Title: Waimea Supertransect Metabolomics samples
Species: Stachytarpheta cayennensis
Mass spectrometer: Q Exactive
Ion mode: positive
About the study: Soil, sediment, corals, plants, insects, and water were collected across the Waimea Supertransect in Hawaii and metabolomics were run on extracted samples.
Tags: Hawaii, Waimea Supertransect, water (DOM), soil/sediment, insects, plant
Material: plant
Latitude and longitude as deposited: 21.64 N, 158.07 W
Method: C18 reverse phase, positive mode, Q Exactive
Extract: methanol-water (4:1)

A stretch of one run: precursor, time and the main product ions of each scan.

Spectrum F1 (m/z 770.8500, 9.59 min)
strong (>30%): 226.951 158.964 90.977
medium (5-30%): 430.914 362.926
weak (<5%): 580.268 294.939

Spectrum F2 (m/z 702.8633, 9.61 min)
strong (>30%): 226.951 158.964 90.977
medium (5-30%): 362.926
weak (<5%): 430.913 294.939

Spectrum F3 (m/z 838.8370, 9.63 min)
strong (>30%): 226.951 158.964
medium (5-30%): 430.913 362.927 90.977
weak (<5%): 784.768 498.899 294.938

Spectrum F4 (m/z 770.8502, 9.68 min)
strong (>30%): 226.952 158.964 90.977
medium (5-30%): 430.913 362.926
weak (<5%): 643.305 498.909 294.940

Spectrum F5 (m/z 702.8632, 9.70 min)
strong (>30%): 226.951 158.964 90.977
medium (5-30%): 362.926
weak (<5%): 430.915 294.939

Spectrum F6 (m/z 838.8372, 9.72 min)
strong (>30%): 226.952 158.964
medium (5-30%): 430.914 362.926 90.977
weak (<5%): 498.901 294.939 91.947

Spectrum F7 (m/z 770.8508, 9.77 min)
strong (>30%): 226.951 158.964 90.977
medium (5-30%): 430.913 362.926
weak (<5%): 294.938

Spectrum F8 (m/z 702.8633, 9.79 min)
strong (>30%): 226.952 158.964 90.977
medium (5-30%): 362.926
weak (<5%): 430.913 294.938

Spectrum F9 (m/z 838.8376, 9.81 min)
strong (>30%): 226.952 158.964 90.977
medium (5-30%): 430.913 362.927
weak (<5%): 498.904 294.939 91.946

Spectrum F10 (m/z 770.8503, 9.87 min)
strong (>30%): 226.952 158.964 90.977
medium (5-30%): 430.914 362.926
weak (<5%): 294.939

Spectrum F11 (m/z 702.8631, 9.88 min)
strong (>30%): 226.952 158.964 90.977
medium (5-30%): 362.926
weak (<5%): 430.914 294.939

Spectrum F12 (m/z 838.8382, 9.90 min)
strong (>30%): 226.952 158.964 90.977
medium (5-30%): 430.914 362.926
weak (<5%): 498.898 294.939

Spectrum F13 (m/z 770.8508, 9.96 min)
strong (>30%): 226.952 158.964 90.977
medium (5-30%): 430.914 362.926
weak (<5%): 294.939

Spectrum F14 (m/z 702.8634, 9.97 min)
strong (>30%): 226.952 158.964 90.977
medium (5-30%): 362.926
weak (<5%): 430.913 294.939

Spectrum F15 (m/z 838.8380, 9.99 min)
strong (>30%): 226.952 158.964
medium (5-30%): 430.914 362.926 90.977
weak (<5%): 498.901 294.940

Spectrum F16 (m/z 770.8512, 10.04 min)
strong (>30%): 226.952 158.964 90.977
medium (5-30%): 430.914 362.926
weak (<5%): 362.973 294.939 91.947

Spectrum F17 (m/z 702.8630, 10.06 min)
strong (>30%): 226.952 158.964 90.977
medium (5-30%): 362.926
weak (<5%): 430.914 294.939

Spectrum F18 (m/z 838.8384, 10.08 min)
strong (>30%): 226.952 158.964
medium (5-30%): 430.914 362.926 294.939 90.977
weak (<5%): 498.900 430.857

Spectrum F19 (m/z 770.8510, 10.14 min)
strong (>30%): 226.952 158.964 90.977
medium (5-30%): 430.913 362.926
weak (<5%): 294.939

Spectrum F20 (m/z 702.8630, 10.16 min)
strong (>30%): 226.951 158.964 90.977
medium (5-30%): 362.926
weak (<5%): 430.913 294.938

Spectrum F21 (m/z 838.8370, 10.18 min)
strong (>30%): 226.952 158.964
medium (5-30%): 430.914 362.926 90.977
weak (<5%): 498.901 294.939

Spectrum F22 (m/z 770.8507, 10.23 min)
strong (>30%): 226.952 158.964 90.977
medium (5-30%): 430.913 362.926
weak (<5%): 294.939

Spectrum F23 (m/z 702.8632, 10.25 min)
strong (>30%): 226.952 158.964 90.977
medium (5-30%): 362.926
weak (<5%): 430.914 294.939

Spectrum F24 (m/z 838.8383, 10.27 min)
strong (>30%): 226.952 158.964 90.977
medium (5-30%): 430.914 362.926
weak (<5%): 498.903 362.884 294.939

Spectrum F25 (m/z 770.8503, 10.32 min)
strong (>30%): 226.952 158.964 90.977
medium (5-30%): 430.914 362.926
weak (<5%): 294.940

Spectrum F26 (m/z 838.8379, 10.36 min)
strong (>30%): 226.951 158.964
medium (5-30%): 430.914 362.926 90.977
weak (<5%): 498.904 294.939

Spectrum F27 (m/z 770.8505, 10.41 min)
strong (>30%): 226.952 158.964 90.977
medium (5-30%): 430.914 362.926
weak (<5%): 294.940

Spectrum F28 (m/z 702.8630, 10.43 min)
strong (>30%): 226.951 158.964 90.977
medium (5-30%): 362.926
weak (<5%): 430.914 294.939

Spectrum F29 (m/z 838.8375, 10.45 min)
strong (>30%): 226.952 158.964
medium (5-30%): 430.914 362.926 90.977
weak (<5%): 498.902 362.972 294.938

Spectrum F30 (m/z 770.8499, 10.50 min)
strong (>30%): 226.952 158.964 90.977
medium (5-30%): 430.914 362.926
weak (<5%): 294.938

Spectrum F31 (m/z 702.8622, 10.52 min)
strong (>30%): 226.952 158.964 90.977
medium (5-30%): 430.912 362.926
weak (<5%): 294.939

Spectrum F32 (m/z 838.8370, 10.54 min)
strong (>30%): 226.951 158.964 90.977
medium (5-30%): 430.914 362.926
weak (<5%): 498.899 294.938

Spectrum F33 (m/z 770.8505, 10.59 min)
strong (>30%): 226.951 158.964 90.977
medium (5-30%): 430.914 362.926
weak (<5%): 294.940

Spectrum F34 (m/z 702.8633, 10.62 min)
strong (>30%): 226.951 158.964 90.977
medium (5-30%): 362.926
weak (<5%): 430.914 294.939

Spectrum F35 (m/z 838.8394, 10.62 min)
strong (>30%): 226.952 158.964
medium (5-30%): 430.914 362.927 90.977
weak (<5%): 498.901 362.884 294.939

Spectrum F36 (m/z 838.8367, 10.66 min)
strong (>30%): 226.952 158.964 90.977
medium (5-30%): 430.914 362.926
weak (<5%): 751.114 656.383 498.904 294.939

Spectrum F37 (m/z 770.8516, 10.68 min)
strong (>30%): 226.952 158.964 90.977
medium (5-30%): 430.914 362.926
weak (<5%): 294.938

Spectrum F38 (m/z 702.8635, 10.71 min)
strong (>30%): 226.952 158.964 90.977
medium (5-30%): 362.926
weak (<5%): 430.914 294.939

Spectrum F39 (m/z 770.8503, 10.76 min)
strong (>30%): 226.952 158.964 90.977
medium (5-30%): 430.915 362.926
weak (<5%): 294.939

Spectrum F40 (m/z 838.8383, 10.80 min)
strong (>30%): 226.952 158.964 90.977
medium (5-30%): 430.915 362.926
weak (<5%): 655.589 498.903 294.940 258.723

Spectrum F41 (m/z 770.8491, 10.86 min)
strong (>30%): 226.952 158.964 90.977
medium (5-30%): 430.914 362.927
weak (<5%): 294.939 240.771

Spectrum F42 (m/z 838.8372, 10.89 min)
strong (>30%): 226.952 158.964
medium (5-30%): 430.914 362.927 90.977
weak (<5%): 724.572 498.896 294.940 97.985 91.952

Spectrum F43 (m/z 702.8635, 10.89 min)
strong (>30%): 226.951 158.964 90.977
medium (5-30%): 362.927
weak (<5%): 430.915 294.938

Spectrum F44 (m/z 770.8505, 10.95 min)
strong (>30%): 226.952 158.964 90.977
medium (5-30%): 430.915 362.926
weak (<5%): 524.434 487.921 294.939 125.155 94.946

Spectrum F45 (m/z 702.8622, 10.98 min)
strong (>30%): 226.952 158.964 90.977
medium (5-30%): 362.927 294.939
weak (<5%): 430.913

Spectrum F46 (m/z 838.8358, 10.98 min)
strong (>30%): 226.951 158.964 90.977
medium (5-30%): 430.914 362.927
weak (<5%): 602.497 530.624 294.940 181.976 126.846

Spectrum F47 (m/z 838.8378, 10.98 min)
strong (>30%): 226.951 158.964 90.977
medium (5-30%): 430.913 362.926
weak (<5%): 702.623 483.707 460.470 294.939 129.874

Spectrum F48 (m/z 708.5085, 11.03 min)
strong (>30%): 663.454 607.390 551.329 495.266 439.203 383.141
medium (5-30%): 408.949 327.077 200.952
weak (<5%): 191.103

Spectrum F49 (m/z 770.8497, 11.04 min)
strong (>30%): 226.952 158.964 90.977
medium (5-30%): 430.915 362.927
weak (<5%): 672.978 543.502 294.940 278.998

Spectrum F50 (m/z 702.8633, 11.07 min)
strong (>30%): 226.951 158.964 90.977
medium (5-30%): 362.926
weak (<5%): 430.912 294.939

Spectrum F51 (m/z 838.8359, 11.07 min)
strong (>30%): 226.951 158.964
medium (5-30%): 430.913 362.926 294.940 90.977
weak (<5%): 636.695 506.228 321.249 308.060

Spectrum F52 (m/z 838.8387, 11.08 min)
strong (>30%): 226.952 158.964
medium (5-30%): 430.914 362.927 90.977
weak (<5%): 616.872 587.904 294.938 206.781 198.241

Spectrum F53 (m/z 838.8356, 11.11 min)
strong (>30%): 226.951 158.964
medium (5-30%): 430.914 362.927 294.940 90.977
weak (<5%): 764.417 552.298 131.012 86.040

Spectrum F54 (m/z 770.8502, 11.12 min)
strong (>30%): 226.952 158.964 90.977
medium (5-30%): 430.915 362.926
weak (<5%): 551.054 417.070 323.801 294.939 201.937

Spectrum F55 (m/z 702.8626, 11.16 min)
strong (>30%): 226.951 158.964 90.977
medium (5-30%): 362.926
weak (<5%): 430.914 362.884 294.939

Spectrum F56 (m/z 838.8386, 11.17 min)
strong (>30%): 226.952 158.964
medium (5-30%): 430.915 362.926 294.940 90.977
weak (<5%): 684.658 125.842 101.938 98.023

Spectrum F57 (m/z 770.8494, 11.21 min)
strong (>30%): 226.951 158.964 90.977
medium (5-30%): 430.914 362.926
weak (<5%): 403.231 397.126 294.939 156.909

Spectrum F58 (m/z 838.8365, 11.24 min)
strong (>30%): 226.951 158.964
medium (5-30%): 430.913 362.927 90.977
weak (<5%): 649.178 498.904 391.334 294.939 91.952

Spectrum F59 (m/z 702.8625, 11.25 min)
strong (>30%): 226.952 158.964 90.977
medium (5-30%): 362.926
weak (<5%): 430.913 294.939

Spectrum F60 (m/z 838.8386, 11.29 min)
strong (>30%): 226.952 158.964
medium (5-30%): 430.914 362.926 90.977
weak (<5%): 809.190 584.457 498.901 444.182 294.939

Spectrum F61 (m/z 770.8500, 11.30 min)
strong (>30%): 226.951 158.964 90.977
medium (5-30%): 430.915 362.927
weak (<5%): 294.938

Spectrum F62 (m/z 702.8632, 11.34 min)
strong (>30%): 226.951 158.964 90.977
medium (5-30%): 362.926
weak (<5%): 430.914 294.938

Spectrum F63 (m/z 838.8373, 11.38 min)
strong (>30%): 226.951 158.964
medium (5-30%): 430.914 362.926 294.939 90.977
weak (<5%): 758.716 498.903 248.166

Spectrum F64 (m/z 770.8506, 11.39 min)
strong (>30%): 226.951 158.964 90.977
medium (5-30%): 430.913 362.926
weak (<5%): 657.275 294.939

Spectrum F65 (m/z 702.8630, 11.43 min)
strong (>30%): 226.951 158.964 90.977
medium (5-30%): 362.926
weak (<5%): 430.915 294.939

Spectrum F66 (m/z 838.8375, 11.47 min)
strong (>30%): 226.952 158.964 90.977
medium (5-30%): 430.914 362.926 294.939
weak (<5%): 731.872 498.901

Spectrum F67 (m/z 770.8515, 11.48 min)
strong (>30%): 226.951 158.964 90.977
medium (5-30%): 430.914 362.926
weak (<5%): 294.939

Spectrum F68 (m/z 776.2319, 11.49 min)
strong (>30%): 359.029 355.070 299.061 285.010 91.058
medium (5-30%): 429.087 371.101 225.043 223.064 149.045

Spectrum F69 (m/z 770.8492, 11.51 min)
strong (>30%): 226.952 158.964 90.977
medium (5-30%): 430.914 362.927
weak (<5%): 294.938

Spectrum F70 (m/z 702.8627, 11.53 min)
strong (>30%): 226.952 158.964 90.977
medium (5-30%): 362.926
weak (<5%): 430.913 294.939

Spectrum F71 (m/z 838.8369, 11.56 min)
strong (>30%): 226.951 158.964 90.977
medium (5-30%): 430.913 362.926 294.940
weak (<5%): 498.904 254.909

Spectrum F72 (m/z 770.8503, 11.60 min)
strong (>30%): 226.952 158.964 90.977
medium (5-30%): 430.914 362.926
weak (<5%): 294.939

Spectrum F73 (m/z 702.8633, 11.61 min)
strong (>30%): 226.952 158.964 90.977
medium (5-30%): 362.926
weak (<5%): 430.914 294.939

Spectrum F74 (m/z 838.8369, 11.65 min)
strong (>30%): 226.952 158.964
medium (5-30%): 430.913 362.926 90.977
weak (<5%): 498.899 294.939

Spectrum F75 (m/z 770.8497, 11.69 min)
strong (>30%): 226.951 158.964 90.977
medium (5-30%): 430.914 362.926
weak (<5%): 294.938

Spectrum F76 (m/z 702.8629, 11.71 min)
strong (>30%): 226.951 158.964 90.977
medium (5-30%): 362.926
weak (<5%): 430.914 294.939

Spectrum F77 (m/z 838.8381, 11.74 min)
strong (>30%): 226.952 158.964 90.977
medium (5-30%): 430.914 362.926
weak (<5%): 498.900 294.940

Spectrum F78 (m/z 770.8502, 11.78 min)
strong (>30%): 226.951 158.964 90.977
medium (5-30%): 430.914 362.926
weak (<5%): 294.938

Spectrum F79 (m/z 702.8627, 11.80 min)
strong (>30%): 226.951 158.964 90.977
medium (5-30%): 362.926
weak (<5%): 430.913 294.939

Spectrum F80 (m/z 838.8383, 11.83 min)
strong (>30%): 226.952 158.964
medium (5-30%): 430.914 362.927 90.977
weak (<5%): 498.899 294.939

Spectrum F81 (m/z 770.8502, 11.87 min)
strong (>30%): 226.951 158.964 90.977
medium (5-30%): 430.914 362.926
weak (<5%): 294.941

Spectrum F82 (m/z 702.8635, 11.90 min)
strong (>30%): 226.952 158.964 90.977
medium (5-30%): 362.926
weak (<5%): 430.913 294.939

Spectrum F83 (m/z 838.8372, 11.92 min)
strong (>30%): 226.952 158.964
medium (5-30%): 430.914 362.926 90.977
weak (<5%): 498.897 294.940

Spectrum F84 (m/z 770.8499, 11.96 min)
strong (>30%): 226.951 158.964 90.977
medium (5-30%): 430.914 362.926
weak (<5%): 294.939

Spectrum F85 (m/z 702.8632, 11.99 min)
strong (>30%): 226.951 158.964 90.977
medium (5-30%): 362.926
weak (<5%): 430.913 294.939

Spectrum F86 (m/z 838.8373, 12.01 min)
strong (>30%): 226.952 158.964 90.977
medium (5-30%): 430.914 362.926
weak (<5%): 498.900 294.939

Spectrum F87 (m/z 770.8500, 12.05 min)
strong (>30%): 226.952 158.964 90.977
medium (5-30%): 430.915 362.926
weak (<5%): 294.939

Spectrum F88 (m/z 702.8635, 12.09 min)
strong (>30%): 226.951 158.964 90.977
medium (5-30%): 362.926 294.939
weak (<5%): 430.913

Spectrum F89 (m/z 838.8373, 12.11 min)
strong (>30%): 226.952 158.964 90.977
medium (5-30%): 430.914 362.926
weak (<5%): 498.898 294.938 91.950

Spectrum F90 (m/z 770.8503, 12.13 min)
strong (>30%): 226.951 158.964 90.977
medium (5-30%): 430.913 362.926
weak (<5%): 294.939 91.949

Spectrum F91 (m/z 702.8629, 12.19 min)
strong (>30%): 226.952 158.964 90.977
medium (5-30%): 362.926
weak (<5%): 430.914 294.939

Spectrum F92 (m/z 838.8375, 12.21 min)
strong (>30%): 226.952 158.964 90.977
medium (5-30%): 430.914 362.926
weak (<5%): 498.900 294.939 91.953

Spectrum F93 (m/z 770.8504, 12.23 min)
strong (>30%): 226.952 158.964 90.977
medium (5-30%): 430.914 362.926
weak (<5%): 294.939

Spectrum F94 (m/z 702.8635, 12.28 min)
strong (>30%): 226.951 158.964 90.977
medium (5-30%): 362.926 294.938
weak (<5%): 430.913

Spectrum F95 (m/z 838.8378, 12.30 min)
strong (>30%): 226.951 158.964 90.977
medium (5-30%): 430.914 362.926
weak (<5%): 498.902 294.939

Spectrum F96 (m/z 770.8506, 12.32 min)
strong (>30%): 226.951 158.964 90.977
medium (5-30%): 430.913 362.926
weak (<5%): 294.939

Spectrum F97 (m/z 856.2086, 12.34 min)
strong (>30%): 856.202 243.941 226.951 158.964 90.977
medium (5-30%): 447.903 379.917 362.926 175.956 107.967

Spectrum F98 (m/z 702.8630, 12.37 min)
strong (>30%): 226.951 158.964 90.977
medium (5-30%): 362.926
weak (<5%): 430.912 294.939

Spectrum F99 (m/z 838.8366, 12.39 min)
strong (>30%): 226.952 158.964 90.977
medium (5-30%): 430.914 362.926
weak (<5%): 498.900 294.938

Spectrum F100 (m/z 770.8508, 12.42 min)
strong (>30%): 226.952 158.964 90.977
medium (5-30%): 430.914 362.926
weak (<5%): 294.938
